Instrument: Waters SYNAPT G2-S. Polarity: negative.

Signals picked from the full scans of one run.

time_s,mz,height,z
139,185.082,7.3e2,-
144,162.056,1.4e3,-
144,147.045,9.7e2,-
144,441.176,7.0e2,-
148,213.077,1.3e3,-
148,443.158,7.1e2,-
148,407.096,5.3e2,-
151,332.117,1.2e3,-
151,153.092,5.6e2,-
151,292.121,4.0e2,-
156,473.196,1.3e3,-
156,337.090,1.2e3,-
156,368.079,1.1e3,-
156,253.108,1.0e3,-
156,431.154,9.8e2,-
156,375.111,8.6e2,-
156,313.126,8.3e2,-
156,393.176,4.0e2,-
160,187.097,7.5e2,-
160,441.137,6.3e2,-
165,157.087,1.1e3,-
165,327.145,9.3e2,-
165,183.066,9.1e2,-
168,241.145,1.0e3,-
168,461.200,3.9e2,-
173,309.131,1.4e3,-
173,485.153,8.3e2,-
173,348.137,4.9e2,-
176,306.138,6.0e2,-
180,443.153,1.3e3,1
180,227.129,1.2e3,-
180,380.175,1.2e3,-
180,213.113,1.1e3,-
180,218.997,1.1e3,-
180,251.091,8.5e2,-
180,487.178,7.4e2,-
180,279.084,5.8e2,-
180,465.138,4.5e2,-
180,297.132,3.6e2,-
185,319.139,1.1e3,-
185,164.072,1.0e3,-
188,171.102,1.5e3,-
188,295.116,1.5e3,-
188,251.129,8.5e2,-
188,259.155,7.7e2,-
188,221.080,4.8e2,-
188,249.076,2.9e2,-
193,203.129,1.4e3,-
193,429.136,1.3e3,-
193,205.049,8.6e2,-
193,431.227,6.8e2,-
193,513.160,5.5e2,-
193,371.133,5.1e2,-
193,473.201,4.5e2,-
193,299.023,3.2e2,-
196,181.087,1.5e3,-
196,381.117,9.6e2,-
201,265.071,1.5e3,-
201,389.144,1.0e3,-
201,271.119,9.4e2,-
201,313.038,5.8e2,-
205,271.155,1.5e3,-
205,393.176,1.1e3,-
205,244.005,8.1e2,-
205,637.084,7.5e2,-
205,442.177,4.2e2,-
205,490.172,3.7e2,-
208,391.224,1.5e3,-
208,385.150,1.4e3,-
208,345.118,1.2e3,-
208,539.170,9.3e2,-
208,383.152,7.0e2,-
208,335.148,6.9e2,-
208,407.192,4.7e2,-
208,237.113,2.8e2,-
213,443.155,1.3e3,-
213,451.121,1.2e3,-
213,269.139,1.0e3,1
213,147.045,8.6e2,-
213,185.118,5.5e2,-
213,565.191,4.3e2,-
213,186.929,3.3e2,-
213,355.176,2.1e2,-
216,445.182,1.4e3,-
216,217.049,4.0e2,-
216,363.106,3.7e2,-
216,397.003,2.1e2,-
221,251.012,1.5e3,-
221,258.020,1.3e3,-
221,449.108,6.7e2,-
221,332.118,4.6e2,-
221,272.159,2.4e2,-
221,181.071,2.2e2,-
225,333.156,1.2e3,-
225,461.205,2.6e2,-
229,331.140,5.4e2,-
229,291.124,3.3e2,-
233,229.144,1.3e3,-
233,445.206,8.4e2,-
233,513.067,5.7e2,-
233,545.257,5.6e2,-
233,213.113,3.9e2,-
233,223.096,3.8e2,-
236,311.149,1.3e3,-
236,201.022,1.2e3,-
236,453.138,9.1e2,-
236,479.117,6.3e2,-
236,451.210,3.4e2,-
236,525.014,3.3e2,-
236,240.905,3.0e2,-
241,495.110,1.2e3,-
241,176.028,4.8e2,-
241,190.928,2.3e2,-
245,309.132,7.9e2,-
245,299.186,3.4e2,-
245,397.859,2.8e2,-
245,167.917,2.1e2,-
245,375.874,2.0e2,-
249,310.930,3.7e2,-
249,281.137,2.5e2,-
253,249.078,5.6e2,-
253,254.917,3.6e2,-
253,397.149,2.9e2,-
253,309.099,2.8e2,-
253,158.978,2.8e2,-
253,150.915,2.3e2,-
258,441.176,1.1e3,-
258,257.139,4.6e2,-
261,443.154,1.2e3,-
261,239.129,8.3e2,-
261,455.189,7.5e2,-
261,539.249,6.2e2,-
261,265.145,5.4e2,-
261,251.514,3.8e2,-
261,341.124,3.6e2,-
261,511.177,2.8e2,-
261,102.956,2.5e2,-
261,271.874,2.2e2,-
264,495.183,6.1e2,-
264,339.866,3.1e2,-
269,373.150,1.4e3,-
269,331.175,7.8e2,-
269,427.121,7.3e2,-
269,267.087,6.8e2,-
269,441.138,5.1e2,-
269,207.931,4.3e2,-
269,259.154,4.0e2,-
273,429.137,8.3e2,-
273,315.180,6.8e2,-
273,339.143,6.0e2,-
273,397.001,2.5e2,-
277,157.014,7.4e2,-
277,277.166,5.3e2,-
277,260.017,4.7e2,-
281,458.087,9.7e2,-
281,407.134,4.1e2,-
281,501.234,3.2e2,-
286,185.119,1.4e3,-
286,541.264,7.3e2,-
286,457.171,4.1e2,-
289,201.113,1.4e3,-
289,363.166,1.3e3,-
289,243.880,4.9e2,-
289,102.957,3.1e2,-
289,365.885,2.8e2,-
289,419.192,1.8e2,-
293,352.851,2.3e2,-
293,345.190,2.2e2,-
293,513.193,2.0e2,-
297,375.165,1.0e3,-
297,282.991,3.5e2,-
301,283.119,1.1e3,-
301,341.194,2.9e2,-
301,465.844,2.1e2,-
306,219.064,9.0e2,-
306,146.961,8.9e2,-
306,475.216,8.5e2,-
306,491.212,7.6e2,-
306,162.023,6.8e2,-
306,310.930,4.3e2,-
306,355.174,2.5e2,-
306,472.187,1.8e2,-
306,337.201,1.6e2,-
309,417.137,9.5e2,-
309,271.874,2.6e2,-
309,200.128,1.9e2,-
314,387.200,1.2e3,-
314,195.913,1.0e3,-
314,477.133,9.1e2,-
314,355.139,6.3e2,-
314,254.925,4.0e2,-
314,258.523,3.1e2,-
314,159.893,1.5e2,-
314,274.885,1.4e2,-
314,431.222,1.4e2,-
317,415.157,1.3e3,-
317,151.923,8.6e2,-
317,393.080,8.6e2,-
317,316.947,7.6e2,-
317,378.918,4.5e2,-
317,446.212,2.7e2,-
317,150.915,2.5e2,-
317,407.847,2.1e2,-
317,206.973,2.0e2,-
317,322.914,2.0e2,-
317,163.941,1.8e2,-
317,481.171,1.7e2,-
321,429.137,8.5e2,-
321,397.859,4.4e2,-
321,164.926,3.2e2,-
321,520.907,2.0e2,-
325,130.966,1.5e3,-
325,248.960,1.5e3,-
325,242.943,7.5e2,-
325,397.114,4.2e2,-
325,452.921,3.2e2,-
325,357.151,2.9e2,-
325,375.878,2.6e2,-
325,443.863,2.1e2,-
325,112.052,1.7e2,-
329,427.157,1.4e3,-
329,485.165,1.1e3,-
329,497.163,5.1e2,-
329,419.190,5.0e2,-
329,317.880,5.0e2,-
329,167.918,3.5e2,-
329,321.156,2.3e2,-
334,253.106,1.3e3,-
334,180.973,9.0e2,-
334,289.885,6.5e2,-
334,384.934,5.4e2,-
334,190.928,2.7e2,-
334,143.935,2.4e2,-
337,539.248,1.3e3,-
337,510.123,8.7e2,-
337,267.122,6.2e2,-
342,383.133,6.9e2,-
342,240.910,2.8e2,-
345,194.905,3.7e2,-
345,339.867,3.3e2,-
345,371.901,2.8e2,-
345,146.938,2.4e2,-
349,359.116,1.3e3,-
349,375.167,8.3e2,-
349,273.134,6.6e2,-
349,295.117,4.1e2,-
354,258.020,1.3e3,2
354,483.146,1.2e3,-
354,313.126,9.6e2,-
354,242.944,6.6e2,-
354,365.157,5.8e2,-
357,309.132,9.4e2,-
357,186.121,4.4e2,-
357,405.209,4.2e2,-
362,237.113,1.4e3,-
362,487.180,1.3e3,-
362,563.245,1.3e3,-
362,453.137,1.2e3,-
362,612.267,8.4e2,-
362,493.169,6.7e2,-
362,391.161,4.5e2,-
365,513.232,7.0e2,-
370,499.178,1.4e3,-
370,319.121,9.3e2,-
370,457.171,7.7e2,-
370,251.012,7.0e2,-
374,359.206,1.2e3,-
374,547.276,1.1e3,-
374,547.218,8.1e2,-
374,541.227,7.0e2,-
374,448.226,6.2e2,-
374,233.080,5.7e2,-
377,519.244,1.2e3,-
377,117.929,4.8e2,-
377,449.139,4.2e2,-
382,521.257,1.5e3,-
382,581.258,1.2e3,-
382,357.191,9.2e2,-
382,231.051,7.7e2,-
382,555.025,7.4e2,-
382,267.160,5.2e2,-
382,321.134,4.6e2,-
382,435.162,4.5e2,-
386,301.201,1.5e3,-
386,311.150,1.5e3,-
386,497.200,1.2e3,-
386,367.175,1.0e3,-
386,399.201,9.9e2,-
386,293.138,9.2e2,-
386,533.294,7.8e2,-
386,237.150,6.9e2,-
390,329.197,1.4e3,-
390,131.035,1.2e3,-
390,377.217,1.1e3,-
390,627.336,9.0e2,-
390,301.165,7.7e2,-
390,387.238,7.3e2,-
390,103.003,7.2e2,-
390,487.217,7.0e2,-
390,467.227,5.2e2,-
394,488.061,1.5e3,-
394,473.201,1.4e3,-
394,479.189,1.3e3,-
394,211.134,1.0e3,-
394,440.171,9.5e2,-
394,526.272,9.4e2,-
394,423.165,8.2e2,-
394,523.217,7.4e2,-
394,383.134,7.0e2,-
394,361.186,5.0e2,-
399,369.228,1.3e3,-
399,525.196,9.0e2,-
399,595.235,8.8e2,-
399,507.280,8.3e2,-
399,497.239,7.5e2,-
399,323.148,7.4e2,-
399,379.212,6.4e2,-
399,385.223,4.6e2,-
402,507.223,1.4e3,-
402,269.176,1.1e3,-
402,395.168,8.9e2,-
402,339.143,6.4e2,-
402,515.248,5.2e2,-
402,500.251,4.5e2,-
406,346.168,1.3e3,-
406,405.212,1.3e3,-
406,337.164,1.3e3,-
406,281.122,1.2e3,-
406,495.185,1.1e3,-
406,313.201,1.1e3,-
406,325.165,1.0e3,-
406,557.296,8.6e2,-
406,475.255,8.4e2,-
406,553.264,7.6e2,-
406,369.192,5.8e2,-
406,513.232,5.2e2,-
406,505.169,5.2e2,-
411,351.163,1.2e3,-
411,239.165,1.2e3,-
411,473.240,1.1e3,-
411,351.180,9.2e2,-
411,438.183,7.1e2,-
411,309.170,6.0e2,-
411,321.170,5.5e2,-
411,517.265,5.4e2,-
414,327.181,1.5e3,-
414,339.181,1.5e3,-
414,225.061,1.3e3,-
414,232.059,1.1e3,-
414,625.358,9.0e2,-
414,485.203,7.4e2,-
414,669.381,6.6e2,-
414,429.249,4.9e2,-
414,251.165,4.5e2,-
419,331.212,1.2e3,-
419,325.202,9.6e2,-
419,265.181,9.6e2,-
419,281.139,9.3e2,-
419,355.210,7.5e2,-
419,287.185,6.7e2,-
419,425.217,5.2e2,-
423,323.186,9.5e2,-
423,335.223,5.6e2,-
423,532.284,5.4e2,-
423,403.232,5.2e2,-
428,183.139,1.2e3,-
428,457.170,1.1e3,-
428,241.145,1.1e3,-
428,539.286,7.2e2,-
428,353.196,7.1e2,-
428,519.280,6.7e2,-
428,453.249,5.7e2,-
428,239.077,4.9e2,-
428,543.280,4.5e2,-
431,343.175,1.4e3,-
431,514.301,1.2e3,-
431,499.254,1.1e3,-
431,311.185,1.1e3,-
431,355.213,8.5e2,-
431,323.149,6.8e2,-
431,225.069,5.3e2,-
431,307.154,5.2e2,-
431,541.261,4.7e2,-
431,289.885,4.5e2,-
431,195.139,4.3e2,-
431,357.228,4.1e2,-
431,267.195,3.6e2,-
435,441.249,1.5e3,-
435,471.222,1.1e3,-
435,449.126,8.5e2,-
435,505.260,7.7e2,-
435,501.268,7.0e2,-
435,355.248,5.0e2,-
435,281.620,4.2e2,-
435,443.262,3.9e2,-
435,609.362,3.8e2,-
435,503.323,3.4e2,-
435,498.242,3.0e2,-
439,327.164,1.4e3,-
439,371.242,1.3e3,-
